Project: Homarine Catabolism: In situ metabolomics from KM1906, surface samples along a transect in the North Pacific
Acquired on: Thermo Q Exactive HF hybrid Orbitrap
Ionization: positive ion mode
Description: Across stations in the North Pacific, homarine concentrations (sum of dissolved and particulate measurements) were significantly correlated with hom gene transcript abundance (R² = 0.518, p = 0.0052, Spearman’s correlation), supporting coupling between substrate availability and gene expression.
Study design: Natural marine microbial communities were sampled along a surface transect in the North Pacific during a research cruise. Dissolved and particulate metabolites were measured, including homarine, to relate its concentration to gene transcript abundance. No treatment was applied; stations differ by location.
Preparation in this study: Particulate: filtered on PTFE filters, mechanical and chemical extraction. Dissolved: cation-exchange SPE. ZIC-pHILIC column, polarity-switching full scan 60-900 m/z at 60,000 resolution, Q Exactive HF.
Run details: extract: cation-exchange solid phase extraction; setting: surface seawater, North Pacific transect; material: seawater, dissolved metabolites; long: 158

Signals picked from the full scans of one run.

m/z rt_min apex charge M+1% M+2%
106.087 11.47 9.7e4 - - -
75.056 11.48 2.6e5 - - -
60.064 11.48 1.9e5 - - -
75.100 11.48 1.8e5 - - -
141.047 11.48 1.5e5 - - -
367.094 11.50 2.4e5 - - -
309.041 11.51 1.7e5 - - -
62.061 11.56 9.0e5 - - -
90.055 11.59 7.5e5 1 4 -
103.062 11.59 7.9e4 - - -
123.040 11.61 1.2e5 - - -
106.050 11.67 8.7e4 - - -
97.992 11.73 1.9e5 - - -
76.040 11.78 2.7e5 - - -
365.105 11.81 1.4e5 - - -
64.016 11.86 3.6e5 - - -
148.060 11.90 2.6e5 1 7 -
356.880 11.97 1.3e5 - - -
98.072 12.02 1.4e5 - - -
112.062 12.03 1.6e5 - - -
86.061 12.06 1.3e5 - - -
64.016 12.08 3.4e5 - - -
111.092 12.09 1.8e5 - - -
100.112 12.09 1.5e5 - - -
278.903 12.11 2.2e5 - - -
300.885 12.13 8.2e4 - - -
75.056 12.14 2.6e5 - - -
98.072 12.14 1.4e5 - - -
105.043 12.14 7.9e4 - - -
218.936 12.19 1.4e5 - - -
128.954 12.25 9.2e5 - - -
97.992 12.25 2.2e5 - - -
123.041 12.25 1.4e5 - - -
211.042 12.39 2.5e5 1 5 -
189.005 12.39 1.9e5 - - -
75.100 12.41 1.7e5 - - -
100.113 12.44 1.5e5 - - -
461.128 12.44 1.3e5 - - -
372.190 12.47 1.9e6 - - -
376.142 12.47 6.5e5 - - -
371.187 12.47 2.7e5 - - -
95.050 12.47 1.6e5 - - -
377.146 12.48 4.8e6 1 1 2
167.023 12.48 3.4e5 1 6 -
731.303 12.48 1.7e5 - - -
393.120 12.48 1.6e5 - - -
521.180 12.50 2.0e5 - - -
399.128 12.50 1.7e5 - - -
571.151 12.53 1.0e5 - - -
549.169 12.55 9.6e4 - - -
173.031 12.59 4.1e5 1 4 5
216.995 12.59 2.8e5 - - -
127.025 12.59 1.3e5 - - -
195.013 12.61 1.3e5 - - -
112.062 12.67 1.3e5 - - -
100.112 12.67 1.3e5 - - -
278.903 12.72 1.9e5 - - -
111.092 12.73 1.8e5 - - -
102.128 12.73 7.9e4 - - -
218.936 12.78 1.1e5 - - -
128.954 12.83 1.0e6 - - -
62.982 12.84 3.2e5 - - -
356.880 12.87 9.7e4 - - -
119.069 12.94 1.7e5 - - -
144.927 12.94 8.8e4 - - -
168.946 12.94 8.2e4 - - -
64.016 12.97 2.4e5 - - -
111.092 13.15 1.8e5 - - -
100.112 13.15 1.1e5 - - -
132.102 13.15 1.0e5 - - -
61.040 13.30 2.7e5 - - -
396.916 13.31 1.9e5 1 25 -
474.894 13.50 1.0e5 - - -
322.910 13.50 8.1e4 - - -
400.887 13.51 2.6e5 - - -
95.050 13.55 1.7e5 1 8 11
112.062 13.55 1.4e5 - - -
100.076 13.59 2.0e5 1 8 -
119.069 13.59 1.9e5 - - -
146.980 13.62 7.9e4 - - -
95.050 13.67 1.6e5 - - -
70.066 13.75 9.9e4 - - -
287.991 13.81 1.9e5 1 11 -
246.965 13.84 2.7e5 1 10 -
95.050 13.86 1.7e5 - - -
98.072 13.86 1.4e5 - - -
64.016 13.93 2.0e5 - - -
391.961 13.93 1.2e5 - - -
123.040 13.98 1.3e5 - - -
62.982 14.01 2.6e5 - - -
95.050 14.03 1.9e5 - - -
111.092 14.11 1.8e5 - - -
164.921 14.19 3.6e5 - - -
262.888 14.23 3.9e5 - - -
111.092 14.23 1.7e5 - - -
183.965 14.23 1.5e5 - - -
98.072 14.23 1.5e5 - - -
382.837 14.23 9.8e4 - - -
220.916 14.25 1.1e5 - - -
257.932 14.26 1.7e5 - - -
